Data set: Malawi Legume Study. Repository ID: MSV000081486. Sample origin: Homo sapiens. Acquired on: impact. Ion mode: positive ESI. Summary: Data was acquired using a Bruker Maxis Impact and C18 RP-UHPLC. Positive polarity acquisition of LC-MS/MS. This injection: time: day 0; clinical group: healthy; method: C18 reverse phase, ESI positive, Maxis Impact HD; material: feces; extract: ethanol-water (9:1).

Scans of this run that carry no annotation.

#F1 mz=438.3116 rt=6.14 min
over 10%: 266.293, 284.305, 438.311
up to 10%: 104.114, 104.944, 125.001, 142.029, 155.016, 161.964, 162.124, 184.078, 194.202, 224.888, 225.119, 267.293, 268.158, 285.294, 286.314, 297.300, 320.037, 330.243, 339.195, 340.184, 341.336, 348.706, 349.688, 357.866, 359.674, 362.991, 364.276, 369.185, 388.732, 395.188, 397.238, 420.303, 436.297

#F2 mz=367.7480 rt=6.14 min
over 10%: 104.109, 107.092, 125.003, 131.006, 139.037, 149.018, 155.023, 167.052, 184.076, 199.974, 209.044, 210.975, 222.164, 228.979, 240.036, 240.116, 248.011, 255.010, 268.165, 275.166, 276.737, 276.886, 277.166, 284.955, 286.169, 290.974, 296.066, 297.183, 297.674, 298.176, 299.158, 313.214, 319.143, 335.213, 357.198, 366.246

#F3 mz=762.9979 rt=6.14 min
over 10%: 104.111, 162.951, 184.078, 313.286, 459.264, 478.336, 485.791, 515.330, 515.827, 518.338, 763.001
up to 10%: 210.978, 259.002, 290.109, 296.966, 299.131, 329.658, 339.703, 344.663, 454.988, 460.260, 475.219, 479.346, 487.288, 488.277, 496.364, 497.357, 516.831, 517.329, 518.200, 518.247, 519.336, 520.338, 537.131, 689.249, 743.434

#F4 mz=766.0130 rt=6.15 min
over 10%: 104.111, 146.985, 184.079, 240.110, 313.284, 459.264, 461.262, 478.344, 485.792, 496.350, 518.339, 519.339, 520.343, 763.006, 763.506, 764.005
up to 10%: 87.102, 273.210, 285.926, 308.953, 313.227, 331.223, 349.191, 368.195, 376.049, 437.214, 460.266, 478.288, 482.758, 515.331, 515.830, 516.334, 722.314, 747.155, 762.934, 764.502

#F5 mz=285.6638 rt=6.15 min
over 10%: 83.057, 86.100, 104.109, 112.996, 118.924, 124.999, 130.980, 136.935, 137.937, 139.034, 148.967, 149.020, 166.165, 172.959, 180.966, 184.078, 185.039, 215.183, 216.986, 228.960, 228.986, 229.930, 231.978, 240.106, 244.039, 255.009, 266.146, 267.159, 267.854, 267.878, 272.000, 275.167, 276.888, 277.169

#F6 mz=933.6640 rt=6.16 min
over 10%: 104.112, 184.082, 459.263, 496.356, 497.359, 518.341
up to 10%: 146.985, 184.036, 185.081, 283.276, 292.238, 313.281, 337.284, 339.298, 393.159, 419.261, 454.314, 459.714, 460.256, 478.346, 496.239, 496.790, 498.357, 499.375, 499.849, 515.849, 546.839, 595.317, 627.382, 661.830, 664.054, 880.839, 881.399, 918.268, 930.684, 930.820

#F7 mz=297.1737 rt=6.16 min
over 10%: 83.087, 87.106, 95.091, 99.125, 104.109, 123.067, 139.040, 139.055, 145.100, 153.991, 162.951, 166.074, 169.029, 178.053, 180.960, 184.076, 192.961, 193.232, 210.973, 214.950, 239.246, 256.008, 267.822, 270.986, 274.025, 276.026, 279.240, 279.972, 280.248, 284.178, 286.157, 289.178, 294.158, 294.679, 295.268

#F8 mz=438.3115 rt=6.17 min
over 10%: 266.291, 267.297, 284.300, 438.310
up to 10%: 104.109, 115.969, 125.136, 140.071, 142.036, 155.016, 181.031, 185.084, 222.050, 233.112, 283.990, 284.262, 285.245, 295.121, 309.175, 340.182, 349.179, 364.273, 365.132, 366.282, 381.173, 385.182, 385.232, 386.038, 387.226, 395.269, 418.751, 420.295, 421.289, 431.969, 436.255, 436.756

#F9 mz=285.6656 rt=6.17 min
over 10%: 76.040, 90.979, 104.110, 112.995, 125.004, 149.023, 150.038, 154.947, 157.149, 169.053, 172.960, 178.060, 180.964, 184.078, 185.082, 189.956, 190.968, 198.972, 210.975, 216.987, 222.074, 226.014, 228.978, 241.096, 244.037, 258.046, 267.272, 268.158, 270.051, 277.170, 281.338

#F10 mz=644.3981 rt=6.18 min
over 10%: 104.110, 152.077, 188.098, 206.109, 294.089, 317.075, 341.314, 342.315, 343.322, 542.336, 560.347, 561.358, 626.389, 644.396
up to 10%: 95.053, 123.116, 140.075, 188.075, 189.101, 215.205, 286.068, 303.117, 303.200, 339.303, 348.103, 373.188, 444.279, 485.108, 496.356, 512.762, 518.809, 551.690, 561.292, 581.295, 608.405, 627.407

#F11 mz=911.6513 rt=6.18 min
over 10%: 104.111, 179.056, 313.291, 459.265, 460.258, 494.299, 516.341, 518.330, 521.364, 845.448, 866.907, 903.354, 911.651
up to 10%: 105.113, 135.091, 184.080, 198.975, 208.028, 251.022, 296.053, 346.925, 444.881, 456.294, 498.287, 534.336, 570.272, 614.051, 654.239, 675.387, 706.905, 769.419, 818.424, 869.683, 885.837, 895.365, 908.373

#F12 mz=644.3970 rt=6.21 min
over 10%: 106.069, 122.064, 140.074, 170.087, 188.098, 206.106, 294.082, 341.317, 342.324, 542.338, 560.346, 561.359, 590.350, 608.369, 626.385, 641.436, 644.396
up to 10%: 98.988, 214.031, 231.030, 250.056, 255.097, 269.207, 310.315, 315.140, 317.069, 337.122, 341.687, 372.115, 483.246, 515.191, 518.345, 518.849, 539.297, 562.358, 627.394

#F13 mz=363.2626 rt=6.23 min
over 10%: 160.955, 203.885, 239.994, 323.664, 336.127, 343.123, 363.263
up to 10%: 120.920, 162.098, 194.902, 199.896, 204.981, 223.134, 245.956, 280.162, 305.216, 324.178, 341.316, 350.040, 351.159, 356.982, 359.249, 360.232, 361.172

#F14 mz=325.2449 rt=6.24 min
over 10%: 217.137, 325.245
up to 10%: 93.077, 96.084, 109.038, 109.068, 111.028, 125.101, 127.163, 136.930, 140.118, 151.101, 165.179, 166.136, 173.122, 177.142, 219.136, 265.280, 277.220, 277.312, 278.226, 303.192, 315.132, 321.761, 323.162, 323.240

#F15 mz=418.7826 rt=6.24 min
over 10%: 184.079, 303.192, 418.786
up to 10%: 85.104, 98.986, 104.111, 125.989, 136.935, 141.030, 147.129, 149.016, 159.045, 167.049, 185.085, 210.975, 214.975, 228.985, 240.043, 246.996, 247.122, 275.137, 276.847, 277.165, 281.117, 301.156, 306.216, 307.185, 313.221, 314.076, 331.225, 359.222, 387.278, 398.202, 409.768, 410.287, 416.259

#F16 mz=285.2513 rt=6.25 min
over 10%: 95.088, 285.252
up to 10%: 80.026, 83.037, 85.104, 86.102, 92.895, 102.976, 109.092, 111.122, 112.121, 118.929, 138.145, 149.022, 159.143, 180.941, 184.081, 188.097, 208.977, 210.979, 211.212, 212.205, 229.201, 229.226, 230.911, 230.988, 236.047, 236.948, 243.089, 275.153, 277.104, 280.168

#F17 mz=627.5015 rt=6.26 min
over 10%: 217.135, 322.237, 322.739, 325.246, 326.249, 473.366
up to 10%: 112.032, 223.057, 285.184, 303.194, 323.239, 327.252, 473.868, 474.369

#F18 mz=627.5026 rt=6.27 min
over 10%: 217.135, 322.238, 322.740, 325.246, 326.249, 473.366
up to 10%: 112.032, 223.057, 303.194, 323.240, 473.867, 474.368

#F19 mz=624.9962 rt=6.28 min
over 10%: 217.135, 322.238, 322.740, 325.246, 326.249, 473.367
up to 10%: 112.032, 223.057, 303.195, 323.242, 359.223, 473.868, 474.368, 622.049

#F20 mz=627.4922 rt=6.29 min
over 10%: 217.133, 322.233, 322.736, 325.241, 326.245, 473.361
up to 10%: 112.030, 223.053, 303.190, 323.237, 473.860, 474.360

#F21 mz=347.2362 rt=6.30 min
over 10%: 95.086, 109.101, 121.106, 131.003, 149.013, 167.024, 196.110, 205.124, 217.130, 223.049, 267.138, 303.190, 317.180, 335.189, 347.237
up to 10%: 82.072, 91.055, 93.021, 107.086, 110.110, 112.030, 123.123, 143.068, 232.292, 235.066, 242.136, 243.223, 251.123, 260.120, 261.222, 285.139, 285.182, 286.179, 291.265, 315.141, 334.986

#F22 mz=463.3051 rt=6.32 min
over 10%: 292.296, 293.304, 463.304
up to 10%: 81.067, 98.987, 135.005, 140.996, 143.090, 156.014, 156.077, 182.994, 184.081, 195.001, 210.878, 219.117, 230.244, 238.219, 240.106, 297.112, 310.317, 311.313, 312.743, 333.159, 345.280, 347.098, 347.238, 347.731, 360.263, 363.012, 377.223, 391.297, 418.240, 446.313, 453.691, 460.285, 461.305

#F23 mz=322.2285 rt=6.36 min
over 10%: 131.001, 149.014, 167.022, 217.128, 223.050, 285.175, 303.185, 322.229
up to 10%: 85.101, 86.976, 91.056, 95.085, 97.100, 99.021, 112.029, 121.032, 123.082, 123.121, 125.086, 136.126, 148.970, 198.124, 205.037, 211.205, 215.765, 217.782, 218.128, 225.126, 226.132, 241.200, 267.161, 285.244, 286.253, 304.186, 305.190

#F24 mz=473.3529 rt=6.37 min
over 10%: 303.187, 322.229, 322.731, 323.232, 359.214
up to 10%: 85.103, 95.086, 100.936, 112.031, 131.000, 149.013, 198.123, 217.129, 223.049, 226.134, 267.163, 285.176, 304.191, 321.194, 324.227, 331.236, 342.740, 377.227, 470.284, 473.352

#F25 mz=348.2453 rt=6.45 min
over 10%: 112.030, 223.050, 230.137, 311.192, 329.200, 348.245
up to 10%: 79.055, 95.085, 114.021, 121.032, 123.122, 131.003, 132.102, 134.996, 135.121, 149.015, 151.099, 163.060, 185.035, 219.211, 220.202, 237.224, 237.995, 241.111, 273.137, 280.178, 293.183, 311.258, 312.164, 312.197, 312.276, 313.189, 325.015, 330.206, 331.275, 332.393

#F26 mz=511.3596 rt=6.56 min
over 10%: 104.107, 184.075, 185.079, 337.283, 511.361
up to 10%: 87.101, 90.979, 125.000, 129.071, 131.096, 135.111, 136.129, 142.031, 166.061, 169.068, 175.927, 183.777, 199.040, 247.058, 258.124, 282.189, 297.274, 331.209, 333.304, 336.935, 339.298, 341.310, 356.164, 367.208, 388.699, 433.268, 445.815, 477.312, 484.198, 492.338, 493.354

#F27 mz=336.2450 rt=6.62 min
over 10%: 83.088, 105.071, 123.014, 123.117, 127.059, 135.115, 137.081, 149.013, 167.028, 181.154, 189.128, 217.140, 223.048, 224.136, 225.219, 236.075, 284.125, 286.043, 288.130, 293.206, 317.198, 331.689, 334.040, 334.246, 336.244

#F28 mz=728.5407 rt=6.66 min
over 10%: 374.261, 374.762, 377.268, 378.272, 551.400
up to 10%: 131.003, 197.120, 206.126, 243.145, 319.197, 337.208, 338.212, 375.264, 551.902, 552.403

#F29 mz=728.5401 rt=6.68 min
over 10%: 374.261, 374.762, 377.268, 378.273, 551.400, 551.902
up to 10%: 131.002, 149.014, 197.121, 206.126, 243.144, 319.198, 337.207, 375.264, 552.403

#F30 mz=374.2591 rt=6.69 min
over 10%: 243.142, 337.206, 374.261
up to 10%: 83.039, 95.084, 112.030, 123.120, 131.001, 135.118, 137.130, 149.013, 155.014, 167.024, 189.159, 197.121, 206.126, 223.049, 244.148, 245.224, 263.244, 264.241, 297.723, 301.128, 315.152, 319.201, 333.720, 337.278, 338.204, 338.284, 353.272, 355.211, 355.250
